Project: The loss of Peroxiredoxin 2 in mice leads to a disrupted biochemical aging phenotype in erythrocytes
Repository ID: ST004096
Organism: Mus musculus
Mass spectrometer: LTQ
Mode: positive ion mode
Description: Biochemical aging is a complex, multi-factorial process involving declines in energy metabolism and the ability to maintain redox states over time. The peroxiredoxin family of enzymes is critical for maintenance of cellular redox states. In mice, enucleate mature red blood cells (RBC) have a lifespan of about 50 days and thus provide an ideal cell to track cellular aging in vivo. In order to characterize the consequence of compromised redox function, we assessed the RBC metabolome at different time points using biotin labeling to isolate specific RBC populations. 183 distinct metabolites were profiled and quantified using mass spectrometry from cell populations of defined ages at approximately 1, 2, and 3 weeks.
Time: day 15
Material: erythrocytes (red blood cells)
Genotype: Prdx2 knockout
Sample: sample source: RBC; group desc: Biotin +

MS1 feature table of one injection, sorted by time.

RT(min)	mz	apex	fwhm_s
2.71	180.1	7.4e4	7
2.71	411.0	3.4e4	9
2.71	104.2	1.9e4	8
2.71	248.0	9.7e3	4
2.71	412.8	9.6e3	4
2.72	209.1	3.8e4	2
2.72	256.1	1.4e4	6
2.73	101.2	2.0e4	8
2.73	193.2	1.8e4	7
2.73	654.0	1.7e4	3
2.73	367.9	5.7e4	3
2.73	383.8	4.3e4	2
2.73	330.9	3.8e4	2
2.73	306.0	3.8e4	2
2.73	385.3	3.2e4	2
2.73	593.1	3.1e4	2
2.73	158.2	2.7e4	6
2.73	308.1	1.7e4	4
2.73	341.2	1.5e4	3
2.73	348.1	1.4e4	3
2.74	369.8	6.7e4	2
2.74	222.1	5.7e4	3
2.74	384.3	5.0e4	4
2.74	350.9	4.0e4	2
2.74	336.2	3.4e4	4
2.74	262.0	3.0e4	3
2.74	302.1	2.3e4	2
2.74	499.0	1.8e4	4
2.74	334.0	1.7e4	4
2.74	651.0	1.5e4	2
2.74	253.1	1.5e4	8
2.74	500.8	1.3e4	2
2.74	479.5	1.3e4	2
2.74	285.8	1.3e4	3
2.74	468.8	1.3e4	2
2.75	259.9	5.7e4	3
2.75	385.9	4.4e4	1
2.75	851.6	4.3e4	1
2.75	231.0	3.4e4	3
2.75	283.1	3.1e4	3
2.75	371.9	3.0e4	2
2.75	299.1	2.9e4	2
2.75	259.2	2.9e4	2
2.75	502.5	2.4e4	3
2.75	498.7	2.2e4	2
2.75	328.7	1.7e4	2
2.75	849.5	1.7e4	2
2.75	379.9	1.5e4	4
2.75	271.4	1.4e4	5
2.75	609.9	1.3e4	3
2.75	344.9	1.2e4	3
2.75	485.0	1.2e4	2
2.75	404.2	1.1e4	3
2.75	345.8	1.0e4	5
2.75	296.0	1.0e4	7
2.75	349.5	3.0e4	2
2.75	231.7	2.9e4	2
2.75	368.9	2.5e4	3
2.75	499.8	2.3e4	2
2.75	301.2	2.2e4	7
2.75	497.9	2.2e4	3
2.75	331.9	2.0e4	2
2.75	661.7	1.9e4	3
2.75	415.5	1.7e4	2
2.75	478.1	1.5e4	2
2.75	361.0	1.5e4	2
2.75	243.1	1.3e4	10
2.75	290.3	1.1e4	3
2.75	264.1	1.1e4	5
2.75	423.5	1.1e4	4
2.75	416.3	9.8e3	2
2.76	310.2	1.8e4	3
2.76	487.2	1.3e4	1
2.76	370.5	1.2e4	3
2.76	332.9	1.2e4	3
2.76	274.0	1.1e4	3
2.76	341.7	1.1e4	2
2.77	309.2	2.1e4	3
2.78	394.4	7.4e4	15
2.78	193.2	2.3e4	3
2.78	328.1	1.9e4	2
2.79	233.1	1.6e4	10
2.79	430.3	5.8e4	2
2.79	177.0	2.7e4	12
2.80	323.3	1.4e4	17
2.80	272.1	1.2e4	7
2.81	121.1	4.5e4	11
2.81	252.1	3.9e4	2
2.81	257.1	3.5e4	2
2.81	134.2	2.0e4	26
2.81	235.1	1.8e4	12
2.81	225.1	1.5e4	19
2.81	125.1	1.4e4	25
2.81	270.1	1.9e4	3
2.81	278.3	1.8e4	9
2.81	560.3	1.2e4	1
2.82	340.2	4.9e4	2
2.82	341.2	2.5e4	2
2.82	339.3	2.4e4	2
2.82	810.9	1.2e4	5
2.82	318.1	1.1e4	5
2.83	229.0	1.6e4	11
2.83	296.2	1.1e4	2
2.84	388.2	6.8e4	3
2.84	157.1	2.9e4	12
2.84	162.1	2.4e4	33
2.84	393.1	1.2e4	2
2.86	407.2	1.8e4	3
2.86	285.1	1.0e4	10
2.86	401.4	1.4e4	4
2.87	149.0	5.9e4	48
2.87	416.2	1.9e4	2
2.87	233.3	1.6e4	5
2.87	226.2	1.4e4	8
2.87	258.0	1.0e4	9
2.87	288.0	9.7e3	18
2.88	239.1	1.7e4	11
2.88	412.6	1.0e4	7
2.88	273.1	1.0e4	18
2.88	384.3	1.0e4	2
2.88	194.1	5.3e4	5
2.88	312.1	1.0e4	3
2.88	408.4	9.7e3	9
2.89	211.0	4.0e4	2
2.90	191.1	2.5e4	11
2.90	274.1	1.2e4	3
2.90	218.1	2.5e4	11
2.90	161.0	2.5e4	20
2.90	261.1	1.3e4	5
2.91	254.1	1.1e4	6
2.91	264.0	1.1e4	19
2.92	120.1	1.1e4	10
2.92	381.9	1.0e4	2
2.93	364.8	5.9e4	2
2.93	347.1	2.3e4	3
2.93	348.1	1.6e4	2
2.93	445.9	1.0e4	6
2.94	410.7	3.0e4	10
2.94	275.4	1.1e4	2
2.95	638.8	4.3e4	2
2.95	413.6	2.8e4	1
2.95	412.1	2.5e4	7
2.95	637.3	1.9e4	2
2.95	276.9	1.8e4	3
2.95	392.1	1.5e4	2
2.95	587.8	1.4e4	2
2.95	383.3	1.3e4	3
2.95	636.4	1.3e4	2
2.95	639.6	6.9e4	1
2.95	637.8	5.1e4	2
2.95	303.7	3.7e4	2
2.95	268.1	3.2e4	2
2.95	374.8	2.1e4	3
2.95	387.3	1.7e4	2
2.95	379.9	1.6e4	3
2.95	372.2	1.5e4	2
2.95	305.0	1.5e4	2
2.95	344.8	1.4e4	2
2.95	385.4	1.3e4	2
2.95	382.9	1.2e4	3
2.95	588.2	1.2e4	2
2.95	353.3	1.0e4	4
2.96	266.0	2.4e4	2
2.96	318.1	2.3e4	2
2.96	305.9	1.9e4	4
2.96	377.0	1.1e4	3
2.96	349.9	1.1e4	2
2.96	453.9	1.1e4	5
2.96	345.8	1.0e4	3
2.96	405.1	9.8e3	2
2.97	411.1	3.9e4	5
2.97	144.1	1.5e4	13
2.97	427.1	1.0e4	2
2.97	193.1	1.6e4	5
2.99	142.1	7.1e4	2
2.99	432.2	7.1e4	2
2.99	219.1	3.4e4	3
2.99	215.1	2.8e4	11
2.99	212.1	2.7e4	13
2.99	216.1	2.5e4	5
2.99	230.1	1.6e4	13
2.99	213.0	3.7e4	3
2.99	233.2	1.8e4	9
2.99	308.2	1.0e4	8
3.00	121.1	3.9e4	12
3.00	190.1	2.6e4	13
3.00	141.2	1.5e4	24
3.00	451.0	1.1e4	3
3.01	412.4	1.6e4	6
3.01	113.2	1.2e4	17
3.01	460.2	1.1e4	3
3.02	280.1	2.7e4	3
3.02	410.0	2.0e4	13
3.02	360.2	1.5e4	2
3.02	359.1	1.4e4	2
3.02	337.0	1.0e4	4
3.02	278.4	2.1e4	4
3.03	314.0	1.2e4	5
3.03	243.2	1.1e4	4
3.04	411.5	4.9e4	25
3.04	418.4	1.4e4	13
3.04	101.2	1.4e4	11
3.04	295.0	1.2e4	8
3.05	225.1	1.4e4	12
3.06	453.7	9.7e3	7
3.06	238.1	9.7e3	21
3.07	327.1	1.1e4	4
3.07	295.3	1.4e4	9
3.08	348.2	9.8e3	3
3.08	298.1	9.6e3	10
3.09	182.1	6.0e4	7
3.09	346.1	2.4e4	3
3.09	347.2	1.4e4	4
3.10	416.2	1.9e4	2
3.12	476.3	6.7e4	2
3.12	410.5	2.5e4	3
3.12	340.1	1.2e4	2
3.12	271.1	1.1e4	10
3.12	345.2	1.1e4	3
3.13	490.2	6.5e4	2
3.13	412.0	2.8e4	6
3.13	426.0	2.2e4	8
3.13	208.1	2.2e4	24
3.13	154.1	1.2e4	31
3.14	209.1	3.2e4	11
3.14	504.3	1.2e4	2
3.14	222.0	1.1e4	11
3.16	409.7	1.6e4	3
3.16	454.2	7.1e4	3
3.16	248.1	2.1e4	5
3.16	435.0	1.0e4	2
3.17	394.4	6.8e4	8
3.17	327.1	3.0e4	2
3.17	319.1	2.6e4	3
3.17	332.1	1.9e4	2
3.17	317.2	1.8e4	2
3.17	462.0	1.7e4	3
3.17	350.5	1.3e4	3
3.17	361.2	1.2e4	4
3.17	332.9	1.1e4	4
3.17	351.0	1.1e4	4
3.17	363.1	1.0e4	2
3.17	305.0	1.0e4	2
3.18	325.2	5.9e4	2
3.18	277.0	5.7e4	2
3.18	301.1	5.1e4	2
3.18	359.2	3.9e4	2
3.18	360.1	2.9e4	2
3.18	470.1	2.4e4	2
3.18	627.5	2.1e4	4
3.18	316.0	1.3e4	3
3.18	290.0	1.2e4	5
3.18	362.2	1.1e4	2
3.18	347.0	9.8e3	3
3.18	262.1	3.2e4	4
3.18	447.6	2.6e4	4
3.18	156.1	1.9e4	2
3.18	358.5	1.0e4	4
3.18	106.2	9.7e3	4
3.19	104.2	4.9e4	2
3.19	229.1	4.4e4	2
3.19	241.1	2.6e4	4
3.19	273.1	2.4e4	2
3.19	632.5	2.3e4	3
3.19	257.1	2.0e4	1
3.19	346.0	1.7e4	3
3.19	318.0	1.1e4	5
3.19	338.8	1.1e4	2
3.19	321.2	1.1e4	4
3.21	138.2	2.6e4	19
3.21	320.1	1.2e4	2
3.22	172.2	5.3e4	6
3.22	154.1	1.1e4	23
3.23	520.3	5.2e4	2
3.23	189.0	2.8e4	8
3.23	460.2	1.6e4	2
3.24	534.3	5.3e4	2
3.24	226.1	3.2e4	3
3.24	243.1	1.4e4	5
3.24	284.2	1.2e4	8
3.24	464.2	1.1e4	2
3.25	162.1	2.7e4	21
3.25	441.3	1.8e4	3
3.25	426.1	1.7e4	8
3.25	361.0	3.8e4	3
3.25	148.3	3.7e4	23
3.26	361.2	4.3e4	3
3.26	251.1	2.3e4	47
3.26	144.2	1.5e4	21
3.26	349.1	1.4e4	2
3.27	296.1	3.0e4	2
3.27	119.1	2.3e4	21
3.27	295.2	1.7e4	3
3.28	222.1	1.7e4	18
3.30	413.0	1.1e4	3
3.31	160.2	2.4e4	21
3.31	315.2	1.5e4	3
3.31	316.2	1.4e4	2
3.32	411.7	5.4e4	16
3.32	314.0	1.0e4	8
3.32	408.2	1.3e4	3
3.32	804.8	9.8e3	5
3.33	167.0	6.6e4	35
3.33	129.1	5.1e4	22
3.33	564.3	4.4e4	2
3.33	256.1	1.7e4	15
3.33	302.1	1.4e4	3
3.33	336.3	1.1e4	6
3.33	314.2	1.0e4	9
3.34	412.6	1.4e4	7
3.34	120.2	1.1e4	8
3.35	578.3	3.7e4	2
3.35	504.2	1.2e4	2
3.35	155.1	2.5e4	23
3.35	247.1	1.5e4	6
3.35	408.7	1.1e4	6
3.35	126.2	1.1e4	21
3.37	208.1	3.8e4	6
3.37	121.1	3.6e4	12
3.37	259.4	1.5e4	3
3.37	394.4	6.5e4	2
3.37	206.1	3.0e4	23
3.37	304.1	1.3e4	7
3.37	811.3	1.2e4	6
3.38	810.9	1.6e4	18
3.38	583.6	9.7e3	2
3.39	410.2	2.8e4	7
3.40	174.1	5.2e4	20
3.40	211.0	3.8e4	4
3.40	301.1	3.0e4	2
3.40	300.1	1.6e4	3
3.41	209.9	7.0e4	13
3.42	233.4	3.8e4	6
3.42	410.7	3.3e4	8
3.42	118.2	2.3e4	35
3.42	254.1	1.1e4	20
3.42	264.1	1.1e4	5
3.42	192.1	6.6e4	2
3.42	175.0	4.9e4	21
3.42	608.2	4.0e4	2
3.42	810.4	1.2e4	6
3.43	146.1	4.1e4	3
3.43	622.4	3.1e4	2
3.43	207.1	2.8e4	20
3.43	445.3	1.2e4	2
3.44	378.0	3.6e4	2
3.44	379.0	1.9e4	2
3.44	361.2	1.7e4	2
3.44	287.0	1.4e4	8
3.44	383.3	1.4e4	4
3.44	377.2	1.4e4	3
3.44	320.2	1.2e4	2
3.45	216.1	2.0e4	18
3.45	298.1	9.9e3	10
3.45	252.1	1.3e4	4
3.46	157.1	3.1e4	21
3.46	385.3	1.2e4	5
3.47	176.1	4.2e4	8
3.47	209.0	3.1e4	22
3.47	190.1	2.7e4	21
3.47	116.2	1.6e4	22
3.47	159.1	2.7e4	22
3.47	128.2	1.6e4	25
3.47	101.2	1.5e4	9
3.47	408.1	1.3e4	4
3.49	161.0	3.2e4	22
3.49	453.5	9.8e3	3
3.49	412.9	1.1e4	2
3.49	805.1	1.0e4	8
3.50	464.0	2.9e4	3
3.50	470.1	1.1e4	3
3.51	335.3	3.4e4	2
3.51	652.3	2.1e4	2
3.52	409.9	1.8e4	5
3.52	666.4	1.7e4	2
3.52	370.2	1.4e4	2
3.52	344.9	9.7e3	3
3.52	178.1	3.3e4	22
3.52	342.3	2.9e4	2
3.52	113.3	1.1e4	7
3.53	158.2	2.1e4	21
3.53	250.1	1.1e4	15
3.54	418.3	4.3e4	4
3.54	307.0	2.0e4	4
3.54	310.9	1.7e4	2
3.54	338.1	1.6e4	6
3.54	390.3	1.3e4	6
3.54	400.4	1.0e4	2
3.55	447.9	7.1e4	3
3.55	424.2	5.2e4	3
3.55	604.9	2.6e4	3
3.55	449.8	2.4e4	3
3.55	310.0	1.7e4	1
3.55	337.0	1.6e4	4
3.55	600.9	1.5e4	3
3.55	760.2	1.4e4	2
3.55	290.1	1.3e4	4
3.55	394.4	6.8e4	8
3.55	241.0	5.6e4	2
3.55	597.9	5.1e4	3
